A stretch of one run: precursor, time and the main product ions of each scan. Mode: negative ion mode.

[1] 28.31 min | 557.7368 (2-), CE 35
|| Product m/z || Rel. Int. ||
|| 549.9484 || 4 ||
|| 549.0410 || 100 ||
|| 540.9435 || 8 ||
|| 540.1512 || 20 ||
|| 527.0529 || 5 ||

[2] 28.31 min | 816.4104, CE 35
|| Product m/z || Rel. Int. ||
|| 799.4733 || 11 ||
|| 798.4634 || 100 ||
|| 786.4644 || 6 ||
|| 780.5818 || 4 ||
|| 762.6328 || 3 ||
|| 711.4867 || 5 ||
|| 687.0739 || 3 ||
|| 469.3537 || 4 ||

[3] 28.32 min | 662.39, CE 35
|| Product m/z || Rel. Int. ||
|| 644.4252 || 85 ||
|| 639.7382 || 4 ||
|| 632.4404 || 36 ||
|| 626.4066 || 8 ||
|| 618.2980 || 12 ||
|| 614.4993 || 18 ||
|| 608.2548 || 3 ||
|| 601.4553 || 9 ||
|| 600.3871 || 100 ||
|| 598.0712 || 8 ||
|| 582.4230 || 26 ||
|| 570.3838 || 19 ||
|| 552.3975 || 3 ||
|| 543.3033 || 14 ||
|| 525.4420 || 8 ||
|| 515.4422 || 5 ||
|| 513.3641 || 8 ||
|| 497.4497 || 22 ||
|| 471.3953 || 8 ||
|| 444.3519 || 4 ||
|| 432.1966 || 4 ||
|| 414.2200 || 6 ||
|| 409.3995 || 5 ||
|| 403.3491 || 63 ||
|| 386.2799 || 3 ||
|| 238.1166 || 10 ||

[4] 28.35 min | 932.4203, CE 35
|| Product m/z || Rel. Int. ||
|| 889.3811 || 22 ||
|| 888.4504 || 100 ||
|| 844.5076 || 8 ||

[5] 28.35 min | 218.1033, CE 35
|| Product m/z || Rel. Int. ||
|| 146.1071 || 10 ||
|| 87.9671 || 100 ||

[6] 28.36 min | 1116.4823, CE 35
|| Product m/z || Rel. Int. ||
|| 1099.5453 || 100 ||
|| 1098.5374 || 94 ||
|| 1081.4943 || 25 ||
|| 1080.5691 || 21 ||
|| 1072.5366 || 4 ||
|| 1055.4586 || 7 ||
|| 1054.4895 || 9 ||
|| 1037.6047 || 7 ||
|| 1036.4221 || 4 ||
|| 860.4515 || 3 ||
|| 842.5696 || 3 ||
|| 630.3467 || 3 ||

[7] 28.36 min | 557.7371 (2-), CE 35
|| Product m/z || Rel. Int. ||
|| 548.9389 || 100 ||
|| 540.8954 || 4 ||
|| 540.1473 || 35 ||
|| 526.9197 || 5 ||

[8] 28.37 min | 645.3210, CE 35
|| Product m/z || Rel. Int. ||
|| 628.4700 || 3 ||
|| 627.3416 || 4 ||
|| 602.3325 || 100 ||
|| 601.3732 || 89 ||
|| 572.5070 || 3 ||
|| 571.4138 || 4 ||

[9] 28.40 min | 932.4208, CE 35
|| Product m/z || Rel. Int. ||
|| 889.4337 || 26 ||
|| 888.4465 || 100 ||
|| 844.5027 || 8 ||

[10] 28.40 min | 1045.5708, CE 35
|| Product m/z || Rel. Int. ||
|| 1027.6125 || 32 ||
|| 1015.5525 || 100 ||
|| 997.5430 || 4 ||
|| 956.3986 || 10 ||
|| 926.4713 || 4 ||
|| 827.5963 || 26 ||
|| 797.5687 || 9 ||
|| 717.4467 || 4 ||
|| 624.5912 || 4 ||
|| 617.3736 || 5 ||
|| 587.4716 || 17 ||

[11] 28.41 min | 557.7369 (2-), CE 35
|| Product m/z || Rel. Int. ||
|| 728.4337 || 4 ||
|| 548.9800 || 100 ||
|| 540.5558 || 26 ||
|| 539.8552 || 16 ||
|| 527.0167 || 8 ||

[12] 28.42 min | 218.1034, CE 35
|| Product m/z || Rel. Int. ||
|| 146.0636 || 13 ||
|| 87.9523 || 100 ||

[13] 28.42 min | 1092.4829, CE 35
|| Product m/z || Rel. Int. ||
|| 1074.4558 || 14 ||
|| 1071.6379 || 3 ||
|| 1062.5149 || 45 ||
|| 1058.4219 || 64 ||
|| 1048.4647 || 100 ||
|| 1040.4233 || 10 ||
|| 1030.4413 || 10 ||
|| 1028.4944 || 14 ||
|| 1018.5576 || 13 ||
|| 1014.4194 || 46 ||
|| 1004.4794 || 11 ||
|| 996.5137 || 5 ||
|| 984.4781 || 4 ||
|| 970.7605 || 4 ||
|| 877.5020 || 5 ||
|| 774.3750 || 3 ||

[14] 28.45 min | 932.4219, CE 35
|| Product m/z || Rel. Int. ||
|| 889.4216 || 100 ||
|| 888.4730 || 41 ||
|| 845.4680 || 7 ||
|| 844.4019 || 3 ||
|| 760.4572 || 3 ||

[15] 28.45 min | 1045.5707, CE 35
|| Product m/z || Rel. Int. ||
|| 1027.6138 || 36 ||
|| 1015.5566 || 100 ||
|| 997.5938 || 5 ||
|| 956.4559 || 8 ||
|| 926.5811 || 5 ||
|| 827.5215 || 26 ||
|| 797.5885 || 9 ||
|| 717.5901 || 3 ||
|| 641.5509 || 4 ||
|| 624.4124 || 3 ||
|| 617.3476 || 5 ||
|| 587.3895 || 14 ||

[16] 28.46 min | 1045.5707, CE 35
|| Product m/z || Rel. Int. ||
|| 1028.5613 || 23 ||
|| 1027.5280 || 32 ||
|| 1016.5779 || 62 ||
|| 1015.5944 || 100 ||
|| 997.4773 || 3 ||
|| 957.5508 || 5 ||
|| 956.4724 || 14 ||
|| 926.5035 || 4 ||
|| 828.5625 || 11 ||
|| 827.5383 || 27 ||
|| 798.5688 || 4 ||
|| 797.5767 || 9 ||
|| 717.4466 || 4 ||
|| 641.5023 || 3 ||
|| 624.3306 || 4 ||
|| 617.4025 || 6 ||
|| 588.5103 || 5 ||
|| 587.4529 || 18 ||
|| 402.2566 || 3 ||

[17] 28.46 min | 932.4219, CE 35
|| Product m/z || Rel. Int. ||
|| 890.4102 || 100 ||
|| 889.3942 || 71 ||
|| 846.4920 || 10 ||
|| 845.3077 || 6 ||

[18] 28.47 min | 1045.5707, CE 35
|| Product m/z || Rel. Int. ||
|| 1029.6306 || 26 ||
|| 1028.5728 || 35 ||
|| 1017.5881 || 87 ||
|| 1016.5541 || 100 ||
|| 1011.6395 || 5 ||
|| 999.4702 || 3 ||
|| 998.4338 || 4 ||
|| 958.5364 || 6 ||
|| 957.5140 || 8 ||
|| 928.5510 || 3 ||
|| 927.7228 || 4 ||
|| 829.5353 || 16 ||
|| 828.5221 || 22 ||
|| 827.4779 || 5 ||
|| 799.4384 || 6 ||
|| 798.5039 || 8 ||
|| 718.6083 || 3 ||
|| 618.4346 || 4 ||
|| 589.4475 || 9 ||
|| 588.4521 || 11 ||
|| 587.5197 || 7 ||

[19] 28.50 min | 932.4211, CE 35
|| Product m/z || Rel. Int. ||
|| 888.4000 || 100 ||
|| 844.4352 || 10 ||

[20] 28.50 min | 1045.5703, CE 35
|| Product m/z || Rel. Int. ||
|| 1027.5630 || 29 ||
|| 1015.5854 || 100 ||
|| 997.5836 || 4 ||
|| 956.5796 || 10 ||
|| 926.4821 || 3 ||
|| 827.5807 || 21 ||
|| 797.5433 || 7 ||
|| 717.6545 || 4 ||
|| 617.3987 || 4 ||
|| 587.4954 || 12 ||

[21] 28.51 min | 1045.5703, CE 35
|| Product m/z || Rel. Int. ||
|| 1028.6095 || 19 ||
|| 1027.5007 || 32 ||
|| 1016.6653 || 67 ||
|| 1015.5835 || 100 ||
|| 998.5405 || 3 ||
|| 997.4404 || 5 ||
|| 957.6295 || 4 ||
|| 956.5156 || 12 ||
|| 927.4135 || 3 ||
|| 926.3835 || 3 ||
|| 828.6410 || 11 ||
|| 827.5464 || 29 ||
|| 797.5309 || 8 ||
|| 717.5072 || 4 ||
|| 641.4803 || 4 ||
|| 624.3379 || 3 ||
|| 617.2538 || 7 ||
|| 588.5336 || 5 ||
|| 587.4284 || 16 ||

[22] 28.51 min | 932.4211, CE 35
|| Product m/z || Rel. Int. ||
|| 890.3901 || 92 ||
|| 889.4814 || 100 ||
|| 888.5460 || 10 ||
|| 846.4391 || 10 ||
|| 845.4747 || 8 ||

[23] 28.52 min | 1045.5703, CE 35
|| Product m/z || Rel. Int. ||
|| 1029.6301 || 23 ||
|| 1028.5452 || 22 ||
|| 1017.6604 || 100 ||
|| 1016.5890 || 63 ||
|| 999.7289 || 4 ||
|| 998.8920 || 4 ||
|| 958.5221 || 7 ||
|| 957.4323 || 9 ||
|| 829.5575 || 13 ||
|| 828.6975 || 15 ||
|| 827.8634 || 5 ||
|| 799.6683 || 5 ||
|| 798.5543 || 7 ||
|| 642.4613 || 3 ||
|| 619.4514 || 4 ||
|| 618.5453 || 3 ||
|| 589.4797 || 7 ||
|| 588.3990 || 8 ||
|| 587.3887 || 5 ||

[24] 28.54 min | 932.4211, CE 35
|| Product m/z || Rel. Int. ||
|| 888.3990 || 100 ||
|| 844.4223 || 9 ||

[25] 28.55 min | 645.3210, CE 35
|| Product m/z || Rel. Int. ||
|| 627.4647 || 3 ||
|| 615.4496 || 3 ||
|| 601.3786 || 100 ||
|| 571.3747 || 5 ||

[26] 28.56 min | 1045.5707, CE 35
|| Product m/z || Rel. Int. ||
|| 1028.5449 || 20 ||
|| 1027.5280 || 31 ||
|| 1016.6156 || 64 ||
|| 1015.5626 || 100 ||
|| 998.7173 || 4 ||
|| 997.5399 || 4 ||
|| 957.5594 || 6 ||
|| 956.4570 || 10 ||
|| 927.5441 || 3 ||
|| 926.4310 || 4 ||
|| 828.5203 || 12 ||
|| 827.5005 || 24 ||
|| 798.6696 || 4 ||
|| 797.4744 || 7 ||
|| 717.4429 || 4 ||
|| 641.4340 || 4 ||
|| 617.3456 || 4 ||
|| 588.3535 || 5 ||
|| 587.3860 || 14 ||
|| 402.3013 || 4 ||

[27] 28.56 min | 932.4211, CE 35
|| Product m/z || Rel. Int. ||
|| 890.3858 || 100 ||
|| 889.3506 || 60 ||
|| 846.3929 || 6 ||
|| 845.4974 || 5 ||

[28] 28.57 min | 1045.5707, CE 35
|| Product m/z || Rel. Int. ||
|| 1029.6257 || 21 ||
|| 1028.8047 || 18 ||
|| 1017.7001 || 100 ||
|| 1016.5640 || 46 ||
|| 958.7136 || 6 ||
|| 957.7424 || 6 ||
|| 829.5782 || 17 ||
|| 828.5374 || 13 ||
|| 827.5466 || 4 ||
|| 817.6772 || 3 ||
|| 799.3969 || 4 ||
|| 688.5158 || 4 ||
|| 618.5299 || 4 ||
|| 589.3079 || 4 ||
|| 588.4847 || 7 ||
|| 587.6890 || 7 ||

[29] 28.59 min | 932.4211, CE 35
|| Product m/z || Rel. Int. ||
|| 888.4069 || 100 ||
|| 844.4370 || 10 ||

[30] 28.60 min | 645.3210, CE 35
|| Product m/z || Rel. Int. ||
|| 601.3776 || 100 ||
|| 571.4775 || 4 ||

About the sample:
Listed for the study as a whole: food metagenome, blank sample
MS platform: LTQ-FT (Thermo Fisher Scientific)
This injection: food: Yogurt; organism: food metagenome
Title: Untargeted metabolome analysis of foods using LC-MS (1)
